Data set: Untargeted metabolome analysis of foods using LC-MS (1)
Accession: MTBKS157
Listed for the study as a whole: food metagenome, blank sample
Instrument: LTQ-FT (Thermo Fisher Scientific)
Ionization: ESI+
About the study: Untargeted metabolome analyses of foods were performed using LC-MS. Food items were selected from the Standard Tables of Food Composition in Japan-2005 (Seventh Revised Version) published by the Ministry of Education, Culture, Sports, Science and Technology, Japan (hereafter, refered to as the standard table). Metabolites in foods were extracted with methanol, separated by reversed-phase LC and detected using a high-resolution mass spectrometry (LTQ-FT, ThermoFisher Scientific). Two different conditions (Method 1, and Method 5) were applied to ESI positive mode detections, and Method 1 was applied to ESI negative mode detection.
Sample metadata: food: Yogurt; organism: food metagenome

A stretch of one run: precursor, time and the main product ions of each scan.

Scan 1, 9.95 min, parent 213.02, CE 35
166.9763|100
195.0920|60
172.0666|49
184.9501|35
177.2059|33
149.0058|32
87.9840|24
185.9090|21

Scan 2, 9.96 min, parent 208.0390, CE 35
167.1255|100
187.0727|42
175.9704|35

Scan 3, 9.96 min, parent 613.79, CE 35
215.0334|100
585.0715|57
567.1612|50
585.9391|45
482.9951|38
499.5226|38
539.9977|27
483.9395|26
584.3004|23
540.8720|23
568.1163|21
562.8091|20
500.5115|17
307.7237|17
484.6804|16
597.3013|15
474.7515|14
512.8035|13
502.0020|11
516.6730|9
466.8550|9
416.8616|9
518.2869|9
461.2259|6
475.9677|6
605.0385|6
560.4926|5
443.2096|5
501.2087|5
457.8866|4
558.5170|4
597.9211|3
497.1573|3
603.8492|3
582.7083|3

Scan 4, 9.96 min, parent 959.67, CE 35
936.5583|100
920.7612|71
713.2143|50
834.5873|45
823.9713|44
703.7817|40
752.9568|40
610.5445|40
589.0422|34
607.7548|29
691.7401|27
836.0612|24
845.4170|24
801.5149|23
499.0610|22
575.8289|22
932.6031|21
695.0187|20
476.8705|19
689.2656|19
758.7960|8

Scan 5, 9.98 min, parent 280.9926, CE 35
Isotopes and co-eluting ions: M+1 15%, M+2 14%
239.7928|100
257.8352|2
257.1837|2

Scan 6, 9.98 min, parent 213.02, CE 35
183.0887|100
171.9539|32
181.1948|22
149.1278|22
195.1765|19
200.9613|13

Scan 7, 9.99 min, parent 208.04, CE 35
117.2239|100
137.8221|21

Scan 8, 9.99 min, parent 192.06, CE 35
171.9189|100
166.8992|33
150.9693|25
174.1953|23

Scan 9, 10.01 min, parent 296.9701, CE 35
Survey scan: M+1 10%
288.2043|100
183.0150|95
251.1047|52
269.0044|51
249.2819|41
269.8110|25
279.0593|22
200.9814|19
276.0773|16
133.0707|15
250.0150|13
241.0733|13
264.9112|12
207.2211|9
262.1956|9
287.2433|7
238.9568|7
259.0041|7
253.0025|6
294.2646|6
233.0284|6
285.0201|5
184.2219|4
247.2070|4
280.9080|3

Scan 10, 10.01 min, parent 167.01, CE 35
125.8401|100
146.3274|2
143.7411|2

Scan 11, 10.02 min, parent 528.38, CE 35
482.9282|100
414.9847|10
413.1138|6
499.7528|5
518.9954|5
443.0673|4
510.0515|4
454.7881|3
507.3123|3
413.8195|3
458.8563|2
156.1125|1
285.0366|1
423.2716|1
508.1774|1
511.3400|1

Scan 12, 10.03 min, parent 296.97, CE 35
182.9782|100
251.1943|33
200.8157|17
274.7652|13
269.0344|13
252.9730|12
249.0109|11
239.1355|10
293.9767|9
288.2183|8
250.0900|7
273.1978|7
266.9223|5
269.9499|5
213.0345|4
194.9675|3
215.0375|3
237.9514|2

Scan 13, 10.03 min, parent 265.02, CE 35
223.8626|100
241.6923|14

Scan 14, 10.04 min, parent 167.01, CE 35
125.8016|100
146.2711|2
143.6858|2

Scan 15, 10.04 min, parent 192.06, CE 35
156.9036|100

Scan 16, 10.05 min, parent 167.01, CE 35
125.8172|100
143.6813|2
146.3185|2

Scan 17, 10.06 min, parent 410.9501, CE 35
296.8728|100
346.7582|21
337.0182|15
367.0824|13
295.2263|12
382.8047|12
365.3284|12
375.3605|11
345.1010|11
388.1132|10
281.3008|8
328.3137|8
392.2422|8
356.1202|7
402.9764|6
338.1371|5
402.2500|4
396.0890|4
393.2635|4
399.2720|4
182.9525|3
351.1222|3
404.7593|3
268.8959|3
325.8060|2
215.0265|2
368.0874|2
372.9231|1

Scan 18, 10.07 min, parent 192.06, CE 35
168.7741|100
179.5480|98
150.7264|37
148.2124|35
174.2698|31
166.7146|30
149.9494|26

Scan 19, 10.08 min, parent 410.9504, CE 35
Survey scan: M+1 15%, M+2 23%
296.9461|100
295.3123|23
314.8071|18
401.7477|17
364.8169|14
402.4222|12
183.2152|10
337.7947|8
355.1218|8
366.4242|7
374.3052|7
384.8670|7
175.1206|6
368.0655|6
381.1855|5
392.2767|5
347.3611|5
280.9034|5
356.0267|5
297.9808|4
388.1828|4
271.0751|4
370.3996|3
383.1670|3
374.9094|3
205.0482|3
334.3013|2
312.2096|2
323.1656|2
344.7311|2
393.2337|1
338.8107|1
365.4341|1
325.3089|1
212.8132|1

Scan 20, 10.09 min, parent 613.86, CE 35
566.8371|100
568.0287|97
484.0798|63
517.2673|53
215.0620|49
585.5006|45
591.6391|42
468.6839|40
586.3481|36
264.2057|32
401.9857|25
584.6417|18
572.8241|18
498.8584|15
475.0760|14
483.0862|13
500.7236|9

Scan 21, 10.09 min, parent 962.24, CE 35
848.6334|100
718.8189|34
832.8176|19
745.5872|14
831.7540|11
916.8777|8
835.4388|4
946.2842|2

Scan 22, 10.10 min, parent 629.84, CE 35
583.8564|100
582.8254|38
574.7762|38
601.9361|21
586.7161|21
500.5874|19
558.1815|17
530.3358|15
555.9607|13
557.0846|12
572.7872|11
535.3250|11
604.4133|11
606.2228|10
607.0193|10
616.3404|9
620.1080|7
215.0686|7
515.9271|6
429.1349|6
599.7456|6
471.3636|4
341.0940|4
426.0481|4
517.5266|3
515.0364|3
546.9780|3
529.1939|2

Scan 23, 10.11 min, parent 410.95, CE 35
401.4868|100
297.1279|68
392.2112|42
373.2779|35
402.2986|32
347.0351|31
314.8060|29
295.3047|24
380.4171|23
337.8818|23
364.9184|20
366.9771|18
395.4290|16
356.2248|15
387.9205|15
300.2957|14
288.8278|14
381.2948|13
269.2503|13
352.9233|13
393.1525|12
355.2601|12
398.1805|12
333.3764|9
261.0631|9
382.9788|9
302.3106|9
367.8559|8
298.1750|8
307.2358|8
384.0832|8
359.1935|6
326.2078|6
375.1221|6
249.2453|5
389.7345|5

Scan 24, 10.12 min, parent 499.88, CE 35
384.8435|100
385.8888|98
473.0861|73
369.9062|69
370.9782|52
369.1410|52
453.4982|31
404.9778|31
471.3891|30
490.4782|29
377.4350|29
463.0536|27
387.8434|23
481.4172|23
440.9547|22
478.9583|21
403.0507|20
425.9050|20
472.1021|19
443.1212|18
391.9818|17
469.1298|17
444.9744|16
426.8622|16
486.6621|13
455.9590|12
457.0202|11
485.3551|10
455.0108|10
477.3032|10
388.8853|10
491.7216|9
443.8810|8
376.7143|6
454.3125|5
425.0957|5

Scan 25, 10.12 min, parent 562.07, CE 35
446.1309|100
449.0337|80
539.0161|58
533.8054|52
515.5081|44
448.0359|37
543.8402|36
492.8226|34
447.4067|32
524.8229|30
516.2264|26
444.8840|17
431.1514|17
431.9501|17
471.9853|15
516.9012|13
458.1990|12
267.0881|9
214.9042|9
535.8843|8
506.7885|8
429.7448|6

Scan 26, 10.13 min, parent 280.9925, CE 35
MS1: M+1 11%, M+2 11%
241.9554|100
259.7773|10
241.2478|6
265.3203|5
247.1173|2
226.0752|1
259.0809|1

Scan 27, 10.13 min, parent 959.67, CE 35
842.0958|100
806.4651|32
377.9328|10
648.1988|7
598.0768|7
456.2999|6
735.8372|5

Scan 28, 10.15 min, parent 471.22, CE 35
453.3627|100
435.3325|78
225.1037|47
255.1570|6
417.2332|4
452.7589|3
273.1977|3
448.3743|3
450.2539|3
309.2606|3
147.0565|2

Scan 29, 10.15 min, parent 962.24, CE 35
776.0873|100

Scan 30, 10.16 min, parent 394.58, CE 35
364.2300|100
371.7393|94
374.1964|90
379.4471|71
386.3438|69
309.1885|57
376.0379|55
372.4224|49
377.3603|49
364.9575|45
383.9633|28
308.2443|12
337.0604|12
225.0645|12
296.2562|11
351.9504|11
367.9724|10
214.9450|9
231.9840|8
332.7223|8
348.7472|8

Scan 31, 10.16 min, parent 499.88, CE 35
481.3934|100
453.1000|72
477.0403|49
427.1500|47
384.9389|43
478.9296|41
391.9763|39
482.2736|37
459.0467|31
487.7647|31
471.8049|25
485.9737|24
454.1607|22
399.2481|20
398.0651|20
329.6723|18
490.8611|17
232.7650|16
409.8761|15
230.9216|15
344.7999|11
370.1361|10
362.1808|9
381.0768|9
387.1786|9
483.2862|6
484.0725|6
255.2814|6

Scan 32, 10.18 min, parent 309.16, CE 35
291.1795|100
273.1798|30
225.1497|22
146.9397|3
128.0721|1
255.1833|1

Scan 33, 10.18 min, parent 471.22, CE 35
453.3370|100
435.3184|65
225.0941|37
255.0812|6
417.4728|4
273.1425|4
146.9806|3
448.3046|2
418.3235|2
290.8998|2
326.2488|1
309.3367|1
443.1716|1

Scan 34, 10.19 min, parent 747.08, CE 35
724.7509|100
701.5329|91
455.2440|81
519.6586|67
720.5847|42
438.8778|35
494.9666|29
737.5870|23

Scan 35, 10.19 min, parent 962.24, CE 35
616.9796|100
850.7963|17

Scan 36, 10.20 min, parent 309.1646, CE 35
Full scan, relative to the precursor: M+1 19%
291.1621|100
273.1403|40
225.1202|25
147.0614|2

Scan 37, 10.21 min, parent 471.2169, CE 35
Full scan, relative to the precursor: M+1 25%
453.2647|100
435.2902|56
225.1056|33
273.1458|4
417.2467|3
255.1174|3
147.0320|2
291.2329|2
418.1472|2
309.3511|1
448.2045|1
453.8817|1

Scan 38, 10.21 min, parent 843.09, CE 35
818.1160|100

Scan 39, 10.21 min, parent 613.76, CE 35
557.5870|100
584.1141|76
603.5256|72
595.2025|52
583.2854|36
568.0722|24
581.5956|21
556.8603|20
585.7542|19
566.7657|10
554.6094|8
501.0671|7
306.2822|6

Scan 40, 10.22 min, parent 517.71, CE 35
487.0979|100
459.3776|95
489.1810|47
494.1337|44
472.0268|34
408.9164|24
470.8771|24
